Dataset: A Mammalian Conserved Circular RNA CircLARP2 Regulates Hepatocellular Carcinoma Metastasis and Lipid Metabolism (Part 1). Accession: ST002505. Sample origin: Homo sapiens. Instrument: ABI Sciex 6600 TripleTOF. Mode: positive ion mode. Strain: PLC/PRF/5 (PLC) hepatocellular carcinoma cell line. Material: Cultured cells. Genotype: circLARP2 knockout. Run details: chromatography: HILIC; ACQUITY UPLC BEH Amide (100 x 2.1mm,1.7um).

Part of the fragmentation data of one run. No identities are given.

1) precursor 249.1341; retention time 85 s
m/e        I(rel)
59.9871    999
88.0260    999
100.0665   500
100.0834   500
116.0538   500
134.0717   500
174.0878   500
186.0967   500
203.1259   500
219.1122   500
219.1206   999
219.1351   500
232.0743   999

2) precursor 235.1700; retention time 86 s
m/e        I(rel)
43.0175    500
57.0675    999
71.0821    500
72.0402    500
81.0442    500
105.0267   500
115.1201   500
145.0678   500
148.0345   500
164.0900   500
179.1016   500
218.2021   500

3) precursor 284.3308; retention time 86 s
m/e        I(rel)
43.0544    105
45.0342    210
45.0379    105
46.0622    105
57.0707    105
60.0807    210
70.0681    105
88.0761    105
89.0534    105
89.0640    105
102.0853   105
172.1667   105
181.0552   105
183.0707   105
209.0729   105
211.0709   210
238.0787   210
284.3318   999

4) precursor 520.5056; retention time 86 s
m/e        I(rel)
45.0351    134
87.0373    45
89.0587    999
90.0507    45
131.0671   45
133.0858   694
160.0436   89
175.0923   89
177.1043   89
184.0760   45
217.0495   45
247.2348   45
252.2603   89
252.2870   45
264.2667   738
282.2812   89
503.3027   134
503.3405   89

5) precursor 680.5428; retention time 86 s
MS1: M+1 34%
m/e        I(rel)
184.0741   169
262.2512   508
262.2693   338
500.4568   169
500.4789   169
502.4991   169
680.5353   999

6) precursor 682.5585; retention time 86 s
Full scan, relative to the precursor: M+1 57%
m/e        I(rel)
247.2282   40
256.2689   40
264.2712   741
444.2977   40
444.3332   80
490.4883   40
502.4613   80
502.5054   235
502.5369   40
504.5266   120
520.4607   40
520.4896   120
520.5280   80
682.5494   999

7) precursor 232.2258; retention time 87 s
m/e        I(rel)
105.0555   21
106.0720   21
115.0583   43
119.0352   21
132.0842   64
133.0874   118
146.0596   64
146.0732   21
148.0876   21
150.0589   21
150.0710   43
160.0774   175
161.0870   999
176.0959   21

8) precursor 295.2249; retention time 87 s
m/e        I(rel)
70.0304    500
95.0837    999
136.0509   500
162.0677   500
163.0728   500

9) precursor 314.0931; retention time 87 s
m/e        I(rel)
71.0821    500
97.0256    500
136.0607   999
178.0781   500
241.0846   500
296.1141   500

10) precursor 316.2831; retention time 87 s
m/e        I(rel)
45.0294    333
58.0612    333
70.0657    333
88.0774    999
106.0908   999
114.0716   333
130.0668   333
136.0591   333
198.0628   333
298.2799   999
298.3114   999

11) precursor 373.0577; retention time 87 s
m/e        I(rel)
45.0294    500
67.0558    500
84.0533    500
86.1012    500
87.0400    500
89.0613    999
133.0793   500
266.9875   500
270.2209   500
355.0883   500

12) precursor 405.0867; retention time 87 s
m/e        I(rel)
327.1041   999

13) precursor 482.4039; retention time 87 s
m/e        I(rel)
89.0627    999
133.0793   250
239.1337   250
283.1649   250
341.2576   250

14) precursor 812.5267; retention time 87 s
m/e        I(rel)
184.0588   234
184.0760   999
185.0649   117
753.4484   117
753.4792   117
754.5287   117

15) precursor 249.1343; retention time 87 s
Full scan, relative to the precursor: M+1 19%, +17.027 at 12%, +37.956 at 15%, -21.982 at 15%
m/e        I(rel)
89.0814    333
96.0564    333
122.0671   333
133.0762   666
161.0890   333
175.0981   333
176.0831   333
186.0969   666
219.1270   999
221.1411   333
231.1229   333

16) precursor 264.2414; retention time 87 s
m/e        I(rel)
86.0583    999
170.0806   999
201.2041   999

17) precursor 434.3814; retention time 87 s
m/e        I(rel)
89.0562    999
90.0615    999
133.0811   999
135.0825   500
244.0768   500
328.3256   999
416.0545   500

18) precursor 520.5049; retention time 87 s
m/e        I(rel)
45.0323    138
89.0562    410
89.0694    92
95.0838    46
121.1017   46
131.0609   46
131.0705   46
133.0908   477
177.1083   291
184.0667   46
211.1958   46
221.1306   92
252.2628   46
264.2625   999
282.2745   138
502.5156   92
503.2845   92
503.3034   183

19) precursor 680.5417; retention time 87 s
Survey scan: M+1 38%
m/e        I(rel)
262.2424   666
262.2561   666
264.2785   333
500.4921   666
503.3129   333
518.4885   666
663.4413   333
663.4847   333
680.5510   999

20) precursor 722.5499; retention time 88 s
m/e        I(rel)
184.0629   37
359.2449   73
359.2742   110
364.2589   73
364.2831   37
502.4683   37
520.4999   37
581.4756   37
680.4373   37
682.5246   37
682.5393   37
682.5834   110
722.5526   999

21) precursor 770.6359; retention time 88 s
m/e        I(rel)
164.0075   60
184.0724   999
185.0728   60
504.3853   60
587.4445   60
628.5361   60
629.5123   181
629.5300   121
629.5723   181
711.4263   242
711.4489   181
711.4788   60
722.5640   181
722.5866   121
727.4979   121

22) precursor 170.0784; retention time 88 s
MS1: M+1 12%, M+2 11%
m/e        I(rel)
43.0185    24
53.0354    24
67.0479    24
77.0406    119
78.0317    24
79.0504    48
80.0455    24
94.0658    48
106.0663   119
116.0433   48
116.0494   119
124.0749   95
126.0329   48
128.0571   48
134.0620   999
143.0592   71
152.0643   71
153.0362   48

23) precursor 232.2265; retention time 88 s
m/e        I(rel)
105.0571   29
106.0793   29
118.0592   43
119.0292   29
132.0812   43
133.0876   198
146.0564   57
146.0717   29
150.0643   29
160.0758   262
161.0855   999
176.1055   29

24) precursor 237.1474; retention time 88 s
m/e        I(rel)
57.0697    500
59.0462    999
69.0661    500
105.0686   500
109.0612   500
109.1038   500
117.0689   500
119.0492   500
135.0727   500
158.0589   500
159.0463   500
159.1083   500
161.0801   500
232.1580   500
232.1794   500

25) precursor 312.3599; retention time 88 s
m/e        I(rel)
59.0473    201
60.0786    201
81.0722    201
89.0575    201
136.0576   201
312.3561   999

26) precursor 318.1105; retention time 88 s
m/e        I(rel)
56.0499    42
57.0708    28
70.0682    28
71.0834    22
74.0580    22
84.0547    28
85.1002    22
88.0762    165
102.0883   71
118.0867   28
122.0779   22
256.2625   999
270.2860   267
300.2786   87
300.2956   85

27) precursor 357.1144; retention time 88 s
m/e        I(rel)
141.0678   59
154.9929   118
155.0121   59
181.0705   88
182.0570   59
197.0538   88
198.0473   59
198.0572   88
200.0775   59
243.0855   88
256.2580   118
258.1081   88
261.0173   241
262.0194   162
263.0212   999
273.0863   147
274.1020   118
318.2899   88

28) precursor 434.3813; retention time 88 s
m/e        I(rel)
89.0601    999
90.0628    333
91.0618    666
133.0827   666
135.0890   333
179.1169   333
328.3027   666
328.3206   666
372.3519   666

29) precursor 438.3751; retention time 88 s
m/e        I(rel)
89.0548    999
89.0615    999
133.0762   999
133.0860   999
133.0941   500
177.1121   500
195.1195   999
239.1383   500
239.1492   500

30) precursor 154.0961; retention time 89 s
m/e        I(rel)
82.0658    500
92.0513    999
108.0801   500

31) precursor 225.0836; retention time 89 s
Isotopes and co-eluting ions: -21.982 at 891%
m/e        I(rel)
57.0676    999
71.0467    999
81.0734    999
123.0626   999

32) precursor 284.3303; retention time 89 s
m/e        I(rel)
45.0333    500
60.0775    999
88.0815    500
89.0574    500
90.0641    500
124.0749   500
165.0655   999
183.0765   500
209.0589   999
210.0678   500
211.0588   500
211.0793   500
213.0540   500
213.1012   500
221.0595   500
266.2764   500

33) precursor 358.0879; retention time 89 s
m/e        I(rel)
57.0654    156
70.0623    313
71.0893    156
88.0722    156
88.0801    470
102.0897   156
106.0851   470
152.9910   156
169.9779   156
170.9980   156
226.2628   156
263.0097   313
263.0188   313
264.0248   999
275.0938   313
284.3036   313
340.3551   470
346.3308   313

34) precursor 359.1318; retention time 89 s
m/e        I(rel)
57.0697    333
73.0252    333
85.1028    333
93.0653    333
99.0417    333
106.0822   333
116.0554   333
117.0521   333
139.0786   333
172.0857   333
243.0920   999
264.0248   333
265.0144   666
285.1051   666
341.3539   333
342.0865   333

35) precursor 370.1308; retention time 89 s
m/e        I(rel)
45.0333    999
89.0627    999
90.0561    999
117.0323   999
162.0463   999

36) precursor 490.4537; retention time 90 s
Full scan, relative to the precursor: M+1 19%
m/e        I(rel)
89.0574    999
351.3305   999

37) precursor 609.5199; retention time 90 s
m/e        I(rel)
89.0548    999
279.2816   999
592.3486   999

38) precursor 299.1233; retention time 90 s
m/e        I(rel)
61.0091    88
62.0120    22
75.0286    44
76.0275    22
92.0271    22
97.0284    70
98.0304    22
98.0387    22
103.0203   22
119.0353   22
120.0447   22
136.0625   999
137.0609   856
146.0410   22
282.2814   22

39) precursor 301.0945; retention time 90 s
m/e        I(rel)
45.0295    200
56.0541    200
61.0113    200
70.0646    200
87.0400    200
89.0521    200
90.0654    599
133.0891   200
134.0912   599
136.0608   999
137.0625   999
151.1022   200
169.1051   400
170.0768   200
253.2568   200
253.2702   200
265.2569   200
265.2775   200

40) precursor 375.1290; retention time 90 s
m/e        I(rel)
43.0166    333
116.0568   333
172.0802   333
243.0788   999
243.1029   999
312.3385   666
313.3228   333
313.3377   333
327.3280   333
330.3298   999
330.3553   999
357.1038   666
357.1171   666
357.1357   666

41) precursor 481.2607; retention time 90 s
m/e        I(rel)
481.2583   999

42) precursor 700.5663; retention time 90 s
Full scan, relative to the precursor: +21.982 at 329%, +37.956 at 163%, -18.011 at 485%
m/e        I(rel)
252.2626   135
264.2623   538
311.2418   269
337.2796   269
339.2956   269
364.2506   135
390.2520   269
390.2854   403
502.4932   538
520.5156   999
520.5540   135
559.5021   135
641.3998   135
682.4837   135
682.5094   269
682.5645   999
682.6049   538

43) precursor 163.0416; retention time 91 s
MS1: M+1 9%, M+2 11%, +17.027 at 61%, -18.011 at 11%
m/e        I(rel)
41.0372    500
45.0323    999
77.0380    999
80.0492    999
84.0830    500
106.0648   500
117.0551   999
130.0669   999
132.0779   500

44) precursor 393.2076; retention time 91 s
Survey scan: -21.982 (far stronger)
m/e        I(rel)
273.0977   333
295.3073   333
330.3298   999
330.3451   666
330.3655   666

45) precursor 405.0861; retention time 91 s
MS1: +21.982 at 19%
m/e        I(rel)
393.1806   999

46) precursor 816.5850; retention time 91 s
m/e        I(rel)
184.0723   400
758.5992   33
814.0245   33
816.5803   999

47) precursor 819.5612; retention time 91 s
m/e        I(rel)
184.0799   999
185.0745   169
678.5284   169
816.5884   337

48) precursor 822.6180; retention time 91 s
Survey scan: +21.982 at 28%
m/e        I(rel)
184.0723   754
681.5516   251
681.5956   251
763.4255   251
763.4643   502
819.5304   251
819.5827   251
819.6270   251
822.6229   999

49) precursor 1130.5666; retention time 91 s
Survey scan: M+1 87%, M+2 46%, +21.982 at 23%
m/e        I(rel)
822.5986   999

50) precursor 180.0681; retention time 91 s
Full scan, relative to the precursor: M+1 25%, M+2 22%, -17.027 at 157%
m/e        I(rel)
45.0314    333
56.0467    666
57.0686    333
60.0481    666
72.0427    333
73.0685    333
77.0380    666
88.0260    666
88.0392    999
91.0617    333
106.0691   333
107.0424   333
107.0526   666
116.0705   333
137.0609   333

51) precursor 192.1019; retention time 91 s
m/e        I(rel)
42.0343    333
55.0580    333
93.0517    333
98.0999    999
106.0677   999
112.0679   333
120.0724   333
121.0862   666
121.0955   333
128.0427   666
134.0603   333
146.0614   666
147.0583   333
149.0554   333
149.0829   666
150.0900   333
192.0985   999

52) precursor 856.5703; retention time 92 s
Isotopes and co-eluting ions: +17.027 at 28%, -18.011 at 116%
m/e        I(rel)
184.0742   999
797.4750   500

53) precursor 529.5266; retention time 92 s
m/e        I(rel)
122.0732   523
256.2623   999
256.2735   131
300.2856   131
408.2660   131

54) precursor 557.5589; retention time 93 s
m/e        I(rel)
89.0600    154
133.0825   154
134.0845   77
178.1061   77
256.2485   77
256.2687   77
284.2890   77
284.3080   77
312.3307   77
328.3174   77
355.0748   77
371.2050   77
372.2102   77
372.2373   77
399.0252   77
414.9995   77
557.5620   999

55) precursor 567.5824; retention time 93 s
m/e        I(rel)
256.2575   666
338.3407   666
557.5720   333
567.5775   999
567.5909   333

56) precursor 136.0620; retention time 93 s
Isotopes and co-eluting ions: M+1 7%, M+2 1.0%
m/e        I(rel)
55.0319    89
61.9842    89
65.0107    89
65.0368    268
67.0270    179
77.0318    89
91.0509    179
92.0269    447
93.0597    179
94.0356    89
94.0642    89
108.0055   89
108.0449   89
109.0096   179
109.0448   89
119.0336   999
136.0590   681

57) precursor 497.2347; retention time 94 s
m/e        I(rel)
184.0701   500
497.2396   999

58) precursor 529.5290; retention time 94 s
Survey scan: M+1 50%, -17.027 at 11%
m/e        I(rel)
256.2597   602
511.5165   201
529.5369   999

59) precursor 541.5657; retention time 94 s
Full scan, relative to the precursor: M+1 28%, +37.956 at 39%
m/e        I(rel)
90.0573    151
133.0873   302
256.2642   755
284.2795   302
284.2961   999
311.3654   151
312.3207   604
327.1878   151
399.0337   151
529.5045   151
541.5591   899

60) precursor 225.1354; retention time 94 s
m/e        I(rel)
57.0314    999
57.0685    999
84.0494    999
105.0324   999
153.0671   999
179.1070   999

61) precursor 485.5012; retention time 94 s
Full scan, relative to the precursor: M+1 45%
m/e        I(rel)
184.0834   158
256.2596   999
406.3737   158

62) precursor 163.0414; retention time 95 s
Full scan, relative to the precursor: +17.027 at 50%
m/e        I(rel)
41.0344    250
45.0341    749
55.0527    250
57.0675    500
68.0084    250
77.0379    250
86.0424    250
91.0468    250
93.0692    250
117.0610   999
130.0667   500

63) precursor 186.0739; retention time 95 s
m/e        I(rel)
41.0371    250
67.0511    500
77.0404    250
79.0614    250
81.0568    250
84.0494    749
86.0959    250
108.0405   250
126.0547   250
130.1532   250
134.0552   999
134.0650   999

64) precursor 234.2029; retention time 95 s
m/e        I(rel)
45.0303    333
58.0622    333
83.0475    333
86.0946    333
86.1037    333
88.0786    333
101.0556   666
105.0655   333
111.0422   333
114.1165   333
114.1270   999
114.1375   666
127.0664   333
155.0677   333
155.0782   666
173.0934   333
186.1923   333

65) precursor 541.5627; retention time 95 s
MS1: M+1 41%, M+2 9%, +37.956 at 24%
m/e        I(rel)
133.0792   165
228.2176   165
256.2551   494
256.2844   329
284.2818   165
312.3256   494
327.2004   165
328.2205   165
340.3674   165
541.5621   999

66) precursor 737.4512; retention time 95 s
m/e        I(rel)
160.0399   500
335.1122   500
719.4191   999
719.4644   500

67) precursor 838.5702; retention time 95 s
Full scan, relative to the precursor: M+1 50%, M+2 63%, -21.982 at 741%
m/e        I(rel)
184.0700   999
262.0370   250
262.0598   250
653.5486   250
697.5056   250
779.4731   500
779.5084   749

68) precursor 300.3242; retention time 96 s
m/e        I(rel)
45.0351    64
61.0090    21
63.0074    60
89.0627    102
97.0284    21
133.0809   21
136.0608   999
137.0592   96
138.0662   53
168.1124   35
282.2812   21

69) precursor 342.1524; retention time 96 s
m/e        I(rel)
71.0845    500
89.0574    500
91.0496    500
95.0865    999
105.0700   999
136.0509   500

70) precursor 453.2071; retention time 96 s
m/e        I(rel)
89.0547    57
133.0761   57
133.0874   57
240.1605   57
393.0105   57
453.2102   999

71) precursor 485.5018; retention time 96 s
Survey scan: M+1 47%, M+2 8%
m/e        I(rel)
44.0532    66
256.2689   999
284.2798   33
284.2940   66
453.2072   33

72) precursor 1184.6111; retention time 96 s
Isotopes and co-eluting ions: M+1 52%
m/e        I(rel)
485.5092   140
1184.6232  999

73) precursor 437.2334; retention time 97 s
m/e        I(rel)
330.3428   58
437.2298   999

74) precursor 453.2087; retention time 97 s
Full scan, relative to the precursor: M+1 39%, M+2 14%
m/e        I(rel)
57.0665    55
133.0941   55
151.0903   55
210.1739   55
210.1902   55
453.2108   999
